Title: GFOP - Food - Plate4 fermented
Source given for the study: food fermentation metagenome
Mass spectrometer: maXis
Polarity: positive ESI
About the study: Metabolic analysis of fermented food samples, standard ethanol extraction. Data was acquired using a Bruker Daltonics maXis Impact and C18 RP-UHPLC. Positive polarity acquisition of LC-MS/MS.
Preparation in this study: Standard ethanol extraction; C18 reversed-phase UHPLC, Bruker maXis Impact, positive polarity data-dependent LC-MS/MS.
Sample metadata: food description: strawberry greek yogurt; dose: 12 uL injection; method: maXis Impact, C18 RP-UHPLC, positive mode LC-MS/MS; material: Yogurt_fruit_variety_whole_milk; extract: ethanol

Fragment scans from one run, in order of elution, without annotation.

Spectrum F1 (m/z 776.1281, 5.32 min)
MZ,I
736.417,10
712.407,8
711.402,10
683.404,8
608.347,16
580.360,9
461.280,8
446.292,13
445.288,29
441.311,9
421.182,14
405.221,11
333.204,22
332.201,100
292.133,21
277.162,7
258.112,14
249.162,9
232.179,7
231.173,53
227.179,12
220.119,16
219.116,95
211.150,11
199.184,8
197.133,8
192.121,10
191.122,46
183.152,17
181.099,9
169.136,13
136.076,17
120.083,23
118.089,9
86.098,43
70.069,10

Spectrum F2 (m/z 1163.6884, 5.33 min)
MZ,I
1163.688,74
1152.714,14
1151.707,23
1095.692,8
1094.682,8
1061.582,8
1048.614,7
898.557,9
867.467,7
866.462,21
865.458,50
752.371,8
737.418,9
736.413,16
609.354,8
608.356,21
580.360,9
534.265,9
495.269,9
446.293,12
445.288,50
442.315,9
441.314,31
421.178,16
417.291,9
405.218,8
374.248,7
333.205,19
332.203,100
324.234,8
292.134,10
258.112,9
231.175,7
219.117,33
211.147,8
191.121,10

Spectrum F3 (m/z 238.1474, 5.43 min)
MZ,I
238.149,5
179.128,16
178.125,100
178.083,3
150.131,5
149.082,6
148.077,24
137.099,8
136.114,30
119.087,5
109.067,7

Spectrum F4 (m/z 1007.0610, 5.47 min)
MZ,I
968.534,17
934.557,12
933.555,19
909.511,16
908.506,14
834.490,12
809.429,20
639.364,16
638.361,34
609.341,17
584.339,26
583.334,63
555.339,14
537.307,14
476.233,24
475.230,100
472.298,21
463.261,14
455.272,29
453.257,29
409.254,12
342.177,13
340.168,41
326.176,52
301.200,13
300.197,59
296.200,13
249.129,23
227.107,52
226.121,28
201.127,22
199.111,23
197.135,12
169.137,13
150.061,13
136.079,13

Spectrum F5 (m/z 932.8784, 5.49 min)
MZ,I
921.548,17
915.531,18
914.529,42
822.956,19
802.440,27
801.442,27
731.467,24
730.961,27
716.379,15
688.367,21
670.398,17
668.854,23
668.359,30
667.850,39
616.386,16
615.881,17
603.327,18
539.803,16
539.302,19
470.252,14
442.316,17
441.316,39
421.175,18
410.250,21
367.238,17
339.208,30
310.219,22
292.134,37
258.113,39
231.174,100
211.149,17
197.132,39
169.137,40
136.079,44
101.072,14
86.098,29

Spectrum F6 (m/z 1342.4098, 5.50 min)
MZ,I
1072.596,7
1071.601,9
1059.561,6
1058.553,25
1057.552,45
1033.626,11
1032.622,20
977.602,6
968.541,8
968.034,6
933.551,8
908.498,8
707.385,11
682.396,8
639.359,10
638.360,22
609.356,6
603.284,9
584.335,24
583.334,62
555.344,7
477.230,7
476.232,25
475.230,100
463.258,7
455.270,11
453.250,10
409.257,7
395.268,8
342.188,8
340.166,9
327.178,8
326.175,28
300.197,11
296.200,8
227.105,27

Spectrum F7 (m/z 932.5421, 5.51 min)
MZ,I
921.544,18
915.533,38
914.529,75
802.449,21
801.448,50
783.486,19
731.468,28
730.957,35
688.358,37
670.407,27
668.356,36
667.855,45
616.381,21
615.883,28
603.831,20
559.335,18
557.317,23
541.289,32
539.301,25
470.250,25
441.313,43
421.177,28
410.250,22
339.209,34
324.232,21
310.218,33
292.132,52
258.113,35
231.174,77
211.147,48
197.131,45
183.152,40
181.099,21
169.137,58
136.078,100
86.099,45

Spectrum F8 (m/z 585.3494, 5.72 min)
MZ,I
585.349,24
372.229,4
371.226,17
324.229,4
242.139,3
217.130,13
216.127,100
159.070,6
123.119,9
81.071,3

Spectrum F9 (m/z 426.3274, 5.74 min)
MZ,I
373.279,11
356.274,17
355.269,100
247.175,7
245.156,11
213.167,9
199.152,5
161.135,5
145.102,6

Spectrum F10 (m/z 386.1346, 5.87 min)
MZ,I
386.135,70
293.073,9
231.127,28
230.119,44
229.112,100
215.094,11
202.105,5
156.015,10
147.093,6
133.079,6
125.063,4
108.045,5

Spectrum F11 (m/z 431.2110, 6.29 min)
MZ,I
415.216,2
281.143,6
147.068,7
136.085,9
135.082,85
134.070,3
133.067,60
129.056,9
120.092,8
119.087,100
111.045,5
108.097,3
107.087,25
105.071,5
91.055,4
87.046,2

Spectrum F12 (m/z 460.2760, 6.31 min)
MZ,I
415.220,3
281.145,6
147.068,2
136.088,5
135.082,59
133.066,3
129.055,5
120.090,11
119.087,100
111.046,3
107.087,11

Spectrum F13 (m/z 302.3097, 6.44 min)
MZ,I
302.311,100
285.299,4
284.296,12
258.282,4
106.088,7
88.077,11

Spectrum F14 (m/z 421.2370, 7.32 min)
MZ,I
421.237,43
419.188,100
365.108,22
322.153,8
321.148,51
285.113,8
221.109,5
221.058,12
203.053,13
149.015,5
146.984,17

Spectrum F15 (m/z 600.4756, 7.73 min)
MZ,I
600.476,13
416.265,12
415.258,73
371.233,9
365.108,15
309.198,4
283.182,6
265.166,6
239.151,5
221.141,15
178.119,7
177.114,41
134.090,8
133.087,100
89.062,43

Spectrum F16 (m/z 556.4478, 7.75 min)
MZ,I
373.235,4
372.235,9
371.232,66
328.209,4
327.210,7
283.183,3
239.149,4
221.144,9
195.126,4
177.113,47
175.096,4
133.087,100
133.060,5
89.061,59

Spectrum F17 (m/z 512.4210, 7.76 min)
MZ,I
328.207,10
327.207,59
279.045,6
239.147,8
221.145,7
177.114,46
134.090,10
133.087,100
89.061,58

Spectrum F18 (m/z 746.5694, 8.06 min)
MZ,I
746.559,27
548.339,16
547.339,37
366.112,7
365.110,12
353.224,9
221.139,13
178.116,7
177.113,42
134.092,7
133.087,100
89.060,38

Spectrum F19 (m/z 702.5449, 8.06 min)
MZ,I
702.547,20
504.309,18
503.312,54
459.285,8
371.219,4
365.109,16
327.205,5
265.169,6
221.143,16
184.074,4
177.113,46
175.097,5
134.091,11
133.086,100
107.071,4
90.065,4
89.061,27

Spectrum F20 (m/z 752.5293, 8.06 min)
MZ,I
752.532,100
365.112,11

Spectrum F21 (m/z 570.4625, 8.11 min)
MZ,I
570.455,4
372.234,19
371.233,65
354.233,4
327.206,8
283.180,7
265.168,3
239.152,5
221.142,11
178.119,6
177.114,48
175.095,5
134.091,16
133.088,100
131.071,3
124.115,3
90.064,3
89.061,50

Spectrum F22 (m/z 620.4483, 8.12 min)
MZ,I
620.451,30
602.034,3
560.030,2
559.027,5
558.023,40
541.015,9
540.011,100
494.013,2
478.990,4
477.992,36
476.999,2
475.998,18
457.986,5
455.992,15
416.971,2
415.977,11
414.972,2
413.981,12
395.972,4
394.975,2
393.974,14
373.972,2
354.941,3
353.963,3
352.950,3
351.967,7
331.961,8
329.963,3
291.943,2
290.931,5
289.947,3
287.948,3
248.986,3
204.979,2
125.994,2

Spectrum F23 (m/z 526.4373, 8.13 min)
MZ,I
328.210,6
327.204,60
283.174,6
239.151,7
221.139,7
195.129,4
178.117,3
177.114,32
134.092,7
133.121,2
133.087,100
131.072,3
107.072,2
89.061,40

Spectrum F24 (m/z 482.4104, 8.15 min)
MZ,I
365.111,35
284.180,27
283.179,80
239.151,15
221.143,7
203.054,10
195.124,14
177.114,46
151.097,6
134.090,9
133.087,100
89.061,79

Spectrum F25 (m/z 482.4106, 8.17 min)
MZ,I
365.110,50
284.178,13
283.180,48
195.122,11
185.044,7
178.119,9
177.113,23
151.096,15
133.088,100
89.061,61

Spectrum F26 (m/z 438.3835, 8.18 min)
MZ,I
240.160,12
239.153,55
195.125,13
177.117,18
133.087,100
89.062,35

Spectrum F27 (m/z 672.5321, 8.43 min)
MZ,I
672.532,20
460.293,13
459.285,44
415.261,8
365.109,14
221.140,14
177.114,35
133.087,100
89.061,31

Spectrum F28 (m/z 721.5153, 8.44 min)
MZ,I
721.514,100
365.113,21
184.073,4

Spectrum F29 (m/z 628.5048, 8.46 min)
MZ,I
628.499,8
625.047,6
416.264,14
415.258,61
371.233,17
365.105,11
327.199,5
283.181,6
177.116,32
134.089,14
133.087,100
89.062,36

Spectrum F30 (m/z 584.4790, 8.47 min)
MZ,I
584.485,8
372.234,8
371.230,65
283.174,14
221.139,12
177.116,49
134.091,7
133.086,100
89.063,38
